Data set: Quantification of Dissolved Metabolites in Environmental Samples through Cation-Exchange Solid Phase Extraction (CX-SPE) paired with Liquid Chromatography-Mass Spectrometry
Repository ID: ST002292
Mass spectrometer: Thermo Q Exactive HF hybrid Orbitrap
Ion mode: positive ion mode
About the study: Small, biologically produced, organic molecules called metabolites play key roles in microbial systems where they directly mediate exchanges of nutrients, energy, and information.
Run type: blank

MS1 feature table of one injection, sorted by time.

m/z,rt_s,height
251.985,311,2.5e4
318.301,311,2.4e4
147.984,311,2.3e4
246.134,311,1.9e4
312.041,311,1.9e4
344.228,311,1.8e4
210.185,311,1.8e4
536.166,311,1.8e4
182.191,311,1.7e4
283.166,311,1.6e4
192.945,312,5.7e4
148.994,312,3.2e4
256.264,312,2.8e4
217.107,312,2.5e4
198.113,312,2.3e4
91.042,312,2.0e4
404.033,313,1.3e5
615.121,313,7.0e4
680.995,313,5.4e4
118.117,313,4.3e4
284.197,313,3.9e4
382.110,313,3.4e4
140.071,313,2.6e4
281.150,313,2.4e4
161.096,313,2.1e4
392.192,313,2.0e4
67.030,313,1.9e4
121.076,313,1.7e4
164.107,314,2.8e4
280.170,314,2.4e4
102.067,314,2.1e4
410.374,314,1.9e4
371.327,314,1.8e4
65.027,315,5.1e4
493.328,316,2.5e4
150.128,316,1.7e4
168.102,316,1.6e4
166.087,317,7.9e4
181.102,317,6.4e4
126.078,317,3.7e4
182.045,317,2.5e4
216.124,317,2.4e4
288.144,317,2.4e4
261.160,317,2.2e4
209.129,317,1.9e4
135.097,318,9.6e4
166.080,318,2.3e4
220.170,318,1.8e4
151.092,318,2.9e4
134.090,318,2.2e4
120.081,319,6.3e4
108.081,319,2.1e4
227.272,319,2.0e4
506.040,319,2.0e4
173.071,319,1.8e4
154.050,319,1.7e4
406.042,319,1.7e4
177.114,319,1.6e4
128.131,320,1.3e5
95.050,320,2.2e4
315.218,320,2.2e4
308.197,321,1.7e4
146.081,322,1.7e4
113.084,322,1.7e4
100.040,323,3.3e4
370.234,323,1.8e4
225.124,323,1.7e4
73.066,323,1.7e4
89.060,323,1.6e4
127.125,324,3.4e4
150.092,324,2.3e4
131.082,324,1.8e4
128.131,325,1.3e5
141.102,325,1.9e4
100.087,325,1.7e4
252.138,326,2.0e4
245.079,327,2.2e4
234.186,327,2.0e4
251.223,327,1.9e4
82.053,327,1.8e4
135.044,327,1.8e4
258.243,327,1.7e4
116.107,328,6.8e4
340.123,328,2.4e4
120.056,328,2.0e4
134.097,328,1.8e4
354.337,328,1.8e4
103.095,328,1.7e4
141.114,329,1.9e4
255.207,329,1.9e4
436.343,329,1.7e4
392.192,329,1.6e4
82.946,330,1.8e4
145.097,330,1.8e4
388.254,331,1.7e4
91.042,332,1.9e4
105.045,333,1.0e5
114.067,333,3.5e4
105.074,333,2.2e4
212.901,333,2.2e4
135.102,333,1.7e4
94.053,333,1.6e4
385.197,333,1.6e4
657.255,334,2.2e4
452.322,334,2.1e4
484.058,334,2.1e4
191.129,334,1.7e4
180.113,334,1.7e4
173.071,334,1.6e4
152.118,334,1.6e4
117.066,334,3.1e4
226.211,334,1.8e4
126.077,335,2.5e4
232.062,335,2.4e4
170.097,335,1.7e4
208.097,335,1.6e4
218.211,336,2.1e4
536.166,336,2.0e4
95.050,336,1.7e4
268.155,336,1.7e4
434.039,336,1.6e4
382.201,337,2.3e4
132.056,337,1.9e4
149.060,337,1.8e4
579.688,337,1.8e4
297.049,337,1.7e4
308.197,338,2.2e4
388.197,338,2.1e4
466.991,338,1.7e4
439.211,338,1.7e4
156.139,338,1.6e4
281.150,339,2.1e4
167.118,339,1.8e4
189.020,340,2.5e4
153.066,340,2.2e4
369.102,340,1.7e4
128.954,341,1.4e5
288.144,341,2.4e4
128.071,341,2.1e4
422.203,341,1.8e4
89.060,341,1.6e4
101.108,342,2.4e4
663.454,342,2.3e4
112.062,342,2.2e4
493.327,342,1.9e4
328.202,342,1.8e4
182.118,342,1.7e4
107.086,342,1.7e4
240.143,342,1.7e4
126.078,343,3.1e4
512.504,343,2.7e4
86.097,343,2.3e4
252.138,343,2.3e4
136.076,343,2.1e4
220.170,343,1.9e4
90.056,343,1.7e4
225.123,343,1.7e4
111.081,343,1.6e4
127.050,344,2.8e4
145.097,344,2.1e4
286.202,344,1.8e4
310.311,344,1.7e4
167.155,344,1.7e4
98.061,345,2.4e4
344.228,345,2.4e4
105.045,347,1.1e5
255.207,347,2.0e4
91.042,347,2.0e4
439.211,347,1.9e4
227.270,347,1.9e4
506.040,347,1.8e4
289.176,347,1.6e4
188.128,347,1.6e4
329.171,347,1.6e4
126.055,348,1.9e4
245.194,348,1.8e4
163.123,348,1.8e4
61.068,348,1.6e4
245.981,349,3.1e4
146.118,350,3.5e4
126.077,350,2.6e4
88.022,350,2.4e4
247.166,350,2.1e4
354.337,350,2.1e4
385.198,350,1.9e4
202.108,350,1.6e4
397.398,350,1.6e4
154.050,350,1.7e4
318.301,351,2.6e4
210.185,351,2.3e4
251.223,351,2.1e4
422.203,351,2.1e4
167.118,351,1.6e4
268.155,352,1.9e4
154.087,355,2.1e4
67.030,355,1.6e4
105.045,356,1.1e5
79.042,356,3.3e4
540.535,356,2.5e4
240.233,357,2.0e4
663.454,357,2.0e4
230.118,357,2.0e4
245.113,357,1.7e4
342.218,357,1.6e4
335.159,358,2.3e4
452.322,358,2.2e4
366.211,359,2.6e4
78.956,359,2.2e4
328.202,359,2.1e4
217.107,359,2.0e4
369.102,359,1.9e4
224.092,359,1.9e4
297.192,359,1.8e4
145.097,359,1.6e4
339.265,360,2.1e4
412.993,360,1.8e4
132.066,360,1.8e4
384.979,360,1.6e4
132.102,361,1.0e5
290.269,361,7.0e4
132.056,361,2.1e4
304.176,361,2.0e4
154.050,361,1.9e4
392.192,361,1.7e4
180.113,361,1.7e4
240.143,362,2.3e4
140.959,362,2.2e4
352.047,363,2.6e4
261.160,363,2.3e4
286.202,363,2.1e4
277.155,363,2.0e4
100.087,363,1.9e4
280.170,363,1.8e4
251.223,363,1.8e4
245.195,363,1.6e4
166.050,364,5.6e4
97.065,364,3.2e4
211.108,364,2.4e4
189.020,364,2.3e4
227.184,364,2.2e4
484.058,364,2.1e4
163.087,364,2.0e4
255.207,364,1.7e4
237.123,364,1.7e4
370.234,364,1.6e4
107.086,364,1.5e4
188.032,365,3.2e4
319.055,365,2.1e4
180.109,365,1.8e4
167.118,365,1.6e4
105.045,366,1.1e5
186.222,366,4.0e4
148.039,366,2.6e4
410.374,366,2.5e4
149.014,366,2.0e4
164.118,366,1.9e4
354.337,366,1.9e4
182.118,366,1.7e4
302.244,366,5.2e4
112.062,366,3.4e4
126.078,366,3.4e4
138.055,366,2.9e4
475.298,366,2.6e4
120.056,366,2.4e4
105.034,366,2.2e4
149.060,366,1.6e4
134.097,366,1.5e4
136.022,367,7.4e4
113.060,367,2.5e4
209.129,367,2.1e4
141.074,367,2.0e4
164.093,367,1.6e4
82.053,367,1.6e4
163.123,367,1.6e4
370.186,368,1.7e4
121.076,369,2.2e4
225.123,371,2.0e4
190.098,371,1.9e4
207.124,372,2.4e4
115.095,372,1.9e4
170.097,372,1.8e4
657.256,372,1.8e4
177.114,372,1.7e4
420.121,373,1.1e5
401.248,373,5.1e4
442.275,373,4.9e4
294.033,373,4.4e4
475.143,373,2.4e4
127.050,373,2.2e4
412.993,373,2.1e4
117.066,373,2.1e4
388.254,373,2.0e4
209.013,373,2.0e4
493.328,373,1.7e4
210.113,374,4.3e4
474.145,374,4.3e4
224.100,374,2.6e4
173.071,374,2.4e4
110.080,374,2.4e4
344.228,374,2.2e4
180.113,374,2.2e4
258.243,374,2.1e4
371.229,374,2.1e4
222.076,374,1.8e4
181.109,374,1.7e4
226.054,374,1.6e4
140.107,375,2.3e4
227.266,375,1.9e4
198.113,375,1.9e4
82.946,375,1.8e4
144.928,376,2.6e4
95.050,376,2.3e4
105.034,376,2.1e4
410.374,376,2.0e4
335.159,376,1.9e4
252.138,376,1.7e4
205.109,376,1.6e4
222.113,377,3.7e4
198.149,377,2.9e4
156.139,377,1.9e4
210.185,377,1.6e4
139.098,378,2.3e4
318.301,378,1.9e4
439.211,378,1.6e4
126.078,379,3.1e4
216.124,379,1.8e4
212.165,379,1.7e4
195.027,380,9.3e4
505.121,380,3.5e4
245.079,380,2.3e4
371.327,380,2.2e4
297.192,380,1.8e4
184.170,380,1.7e4
105.045,381,1.1e5
261.121,381,2.5e4
135.044,381,2.2e4
393.291,382,1.9e4
88.022,382,1.8e4
536.166,382,1.8e4
115.123,382,1.6e4
114.055,382,4.8e4
256.264,382,1.9e4
67.030,382,1.8e4
91.095,383,3.2e4
108.081,383,2.4e4
151.033,383,2.3e4
134.097,383,1.9e4
137.082,384,3.1e4
108.056,384,2.9e4
175.098,384,2.8e4
145.097,384,2.2e4
202.108,384,2.2e4
94.053,384,1.6e4
422.202,384,1.6e4
191.129,385,1.8e4
397.398,385,1.7e4
244.264,386,2.4e4
132.066,386,2.1e4
446.168,387,1.3e5
467.147,387,3.1e4
406.204,387,3.0e4
163.087,387,2.5e4
453.190,387,2.1e4
234.185,387,1.9e4
185.129,387,1.9e4
392.192,387,1.8e4
101.035,387,1.6e4
86.097,387,1.6e4
292.036,388,9.0e4
380.174,388,7.1e4
445.667,388,3.8e4
178.986,388,2.6e4
144.928,388,2.3e4
225.123,388,2.2e4
416.374,388,1.8e4
403.234,389,3.0e4
579.688,389,2.8e4
167.118,389,2.1e4
174.113,389,1.7e4
461.139,390,4.5e4
550.710,390,3.8e4
394.190,390,3.7e4
398.125,390,3.0e4
245.079,390,2.8e4
188.129,390,2.6e4
410.184,390,2.6e4
250.942,390,2.3e4
304.176,390,2.1e4
152.118,390,1.7e4
102.055,390,1.6e4
406.189,390,1.6e4
406.057,391,1.6e4
136.051,392,2.2e4
540.535,392,1.8e4
185.165,393,5.7e4
430.020,393,2.1e4
157.170,393,1.7e4
339.621,394,1.2e5
503.124,394,7.6e4
150.113,394,2.7e4
